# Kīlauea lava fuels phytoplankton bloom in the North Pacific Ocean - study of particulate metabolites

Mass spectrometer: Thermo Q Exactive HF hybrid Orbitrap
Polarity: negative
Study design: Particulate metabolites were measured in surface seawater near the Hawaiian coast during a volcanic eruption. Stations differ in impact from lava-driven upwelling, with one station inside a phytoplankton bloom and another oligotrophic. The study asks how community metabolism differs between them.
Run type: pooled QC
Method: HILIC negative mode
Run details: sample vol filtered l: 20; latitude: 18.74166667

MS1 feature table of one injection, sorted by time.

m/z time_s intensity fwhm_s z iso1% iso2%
268.0715 557 1.3e5 35 - - -
211.2815 557 6.2e4 7 - - -
152.9704 557 6.1e4 17 - - -
194.9054 558 2.2e5 14 - - -
259.7318 558 1.6e5 6 - - -
206.9522 558 1.3e5 16 - - -
228.0701 558 1.0e5 32 - - -
155.9996 558 1.0e5 17 - - -
60.9749 558 8.5e4 6 - - -
191.9754 558 8.1e4 15 - - -
192.9718 558 7.8e4 11 - - -
117.9277 558 7.1e4 6 - - -
117.0184 558 7.0e4 6 - - -
130.9827 558 6.1e4 11 - - -
257.7339 559 1.5e5 7 - - -
102.0548 559 1.1e5 17 - - -
212.8345 559 9.7e4 6 - - -
174.9404 559 6.7e4 11 - - -
199.1699 559 5.7e4 9 - - -
214.7830 559 4.7e4 6 - - -
121.0285 559 1.6e5 28 - - -
142.0864 559 9.0e4 11 - - -
104.9852 559 6.2e4 6 - - -
170.9962 560 2.0e5 7 - - -
60.9474 560 1.9e5 22 - - -
350.8676 560 1.4e5 11 - - -
213.7837 560 1.3e5 6 - - -
117.0397 560 1.3e5 24 - - -
211.7862 560 8.2e4 6 - - -
96.9837 560 8.1e4 39 - - -
148.1123 560 5.4e4 7 - - -
125.8991 561 3.0e5 14 - - -
154.9466 561 2.6e5 15 - - -
61.0270 561 1.7e5 27 - - -
61.0359 561 1.6e5 26 - - -
215.7812 561 8.6e4 6 - - -
223.7977 561 6.7e4 6 - - -
176.8167 562 2.6e5 7 - - -
180.8123 562 2.0e5 7 - - -
127.8963 562 1.2e5 12 - - -
60.9733 564 1.0e5 6 - - -
137.9396 564 7.0e4 14 - - -
129.0548 564 5.2e4 6 - - -
211.9311 565 3.8e4 4 - - -
414.1638 566 1.7e5 14 - - -
227.7429 566 9.3e4 38 - - -
137.8909 566 6.8e4 53 - - -
288.9091 566 4.9e4 5 - - -
171.8309 567 3.1e5 18 - - -
258.9826 567 1.0e5 13 - - -
168.8356 567 9.7e4 25 - - -
171.1384 567 6.7e4 31 - - -
154.0865 567 4.7e4 10 - - -
173.8283 568 9.4e4 16 - - -
84.0079 568 8.0e4 27 - - -
253.0932 569 1.7e5 12 - - -
170.8326 569 1.6e5 20 - - -
138.8744 569 1.1e5 13 - - -
260.9807 569 7.4e4 16 - - -
283.6296 569 7.3e4 38 - - -
103.9885 569 5.4e4 7 - - -
289.0701 570 2.6e5 13 - - -
214.0808 570 2.3e5 25 - - -
216.0360 570 8.7e4 14 - - -
136.8767 570 8.1e4 16 - - -
115.0390 570 6.6e4 34 - - -
291.0671 570 1.1e5 12 - - -
166.9273 570 7.0e4 34 - - -
212.8726 570 5.5e4 6 - - -
227.7464 572 9.9e4 59 - - -
172.8299 572 8.8e4 30 - - -
98.0236 572 8.5e4 28 - - -
152.9469 572 8.3e4 30 - - -
210.9375 572 6.9e4 6 - - -
152.9258 572 6.4e4 11 - - -
186.8907 572 6.0e4 39 - - -
132.8992 573 1.0e5 12 - - -
293.1766 573 6.1e4 11 - - -
233.1546 573 5.8e4 5 - - -
108.9363 574 1.7e5 10 - - -
138.8592 574 1.3e5 32 - - -
150.9497 574 1.3e5 21 - - -
182.9297 574 9.5e4 13 - - -
60.9784 575 8.6e4 11 - - -
212.0172 575 6.0e4 5 - - -
122.9510 576 5.4e4 4 - - -
239.1129 576 4.3e4 6 - - -
87.0076 578 4.8e4 14 - - -
156.9112 579 2.3e5 50 - - -
184.8936 579 8.1e4 39 - - -
71.0126 580 6.9e4 31 - - -
135.8939 580 1.9e5 29 - - -
110.9334 580 1.1e5 38 - - -
199.1699 580 7.3e4 14 - - -
210.9376 580 5.2e4 7 - - -
108.9364 581 2.6e5 45 - - -
168.8316 581 2.5e5 4 - - -
178.8333 581 1.7e5 5 - - -
61.0359 581 9.5e4 14 - - -
180.8590 581 9.3e4 54 - - -
116.9275 581 8.7e4 10 - - -
130.9563 581 5.5e4 17 - - -
180.0661 582 1.0e5 29 - - -
187.8829 582 7.2e4 47 - - -
188.9029 582 6.2e4 30 - - -
177.8593 582 5.9e4 43 - - -
233.9013 582 5.1e4 8 - - -
120.9538 583 1.4e5 40 - - -
231.9042 583 1.0e5 24 - - -
266.8813 583 4.3e4 9 - - -
83.0239 584 2.5e5 5 - - -
232.9012 584 2.0e5 25 - - -
136.8798 584 1.7e5 11 - - -
112.9982 584 7.8e4 52 - - -
137.9396 584 3.8e4 5 - - -
186.8822 585 2.3e5 46 - - -
181.0475 585 6.4e4 6 - - -
60.9742 585 5.8e4 4 - - -
166.0364 586 2.6e5 12 - - -
208.8428 586 2.1e5 27 - - -
190.8765 587 1.5e5 30 - - -
121.0285 587 1.3e5 5 - - -
332.9166 587 1.1e5 43 - - -
329.9231 587 8.8e4 27 - - -
173.0814 587 5.9e4 6 - - -
60.8694 588 1.8e5 11 - - -
214.9447 588 7.5e4 5 - - -
61.0272 588 7.3e4 35 - - -
166.9332 588 5.2e4 7 - - -
204.8484 589 2.0e5 30 - - -
190.8999 589 6.6e4 13 - - -
164.9359 589 5.5e4 14 - - -
313.9090 590 9.9e4 21 - - -
171.1384 590 6.2e4 5 - - -
314.9059 590 2.1e5 21 - - -
276.9321 590 1.1e5 38 - - -
210.8401 590 1.0e5 20 - - -
205.8492 590 6.8e4 25 - - -
84.0079 590 6.2e4 8 - - -
311.9125 591 1.2e5 25 - - -
107.0352 591 1.0e5 5 - - -
132.0557 591 8.6e4 5 - - -
259.9210 591 6.1e4 12 - - -
293.1764 591 4.7e4 7 - - -
287.9119 592 2.9e5 42 - - -
308.8602 592 2.6e5 14 1 32 81
330.9194 592 2.6e5 33 - - -
230.8033 592 1.7e5 27 - - -
216.9339 592 1.2e5 12 - - -
211.9310 592 1.0e5 22 - - -
207.8464 592 9.0e4 18 - - -
257.9251 592 8.9e4 37 - - -
213.9407 592 7.8e4 7 - - -
290.9060 592 6.7e4 29 - - -
605.5423 592 6.3e4 48 - - -
61.0009 593 2.8e5 29 - - -
209.9339 593 2.4e5 28 - - -
306.8632 593 1.6e5 15 - - -
128.5150 593 5.6e4 11 - - -
168.8314 594 2.1e5 6 - - -
93.9596 594 1.0e5 39 - - -
292.8684 594 6.9e4 21 - - -
174.8604 594 6.2e4 17 - - -
328.8453 594 4.4e4 8 - - -
115.9198 594 3.5e4 8 - - -
270.8988 595 1.1e5 15 - - -
127.0756 595 5.6e4 13 - - -
228.9174 595 5.1e4 7 - - -
239.1401 595 4.8e4 13 - - -
173.9569 595 4.5e4 14 - - -
231.8038 595 4.1e4 7 - - -
212.9478 596 2.9e5 12 - - -
60.8695 596 1.6e5 11 - - -
60.9475 596 9.3e4 25 - - -
61.0359 596 8.1e4 15 - - -
312.8544 596 7.7e4 13 - - -
234.9290 596 5.0e4 7 - - -
214.9450 597 1.4e5 14 - - -
212.8618 597 8.3e4 30 - - -
156.9961 597 5.1e4 14 - - -
188.8793 598 2.6e5 54 - - -
290.8713 598 1.1e5 33 - - -
257.9393 598 9.9e4 26 - - -
214.0814 598 9.8e4 5 - - -
289.9091 598 9.7e4 43 - - -
214.8588 598 8.4e4 20 - - -
189.8802 598 7.6e4 32 - - -
331.9194 598 7.0e4 43 - - -
250.9217 598 6.4e4 12 - - -
371.8691 598 5.2e4 8 - - -
138.0188 598 4.8e4 14 - - -
227.8097 599 3.0e5 29 - - -
223.8156 599 2.2e5 33 - - -
234.9217 599 2.1e5 47 - - -
318.7353 599 1.5e5 21 - - -
171.0659 599 1.4e5 10 - - -
311.1616 599 1.2e5 12 - - -
284.7683 599 1.1e5 10 - - -
282.7711 599 9.9e4 18 - - -
316.7381 599 7.1e4 16 - - -
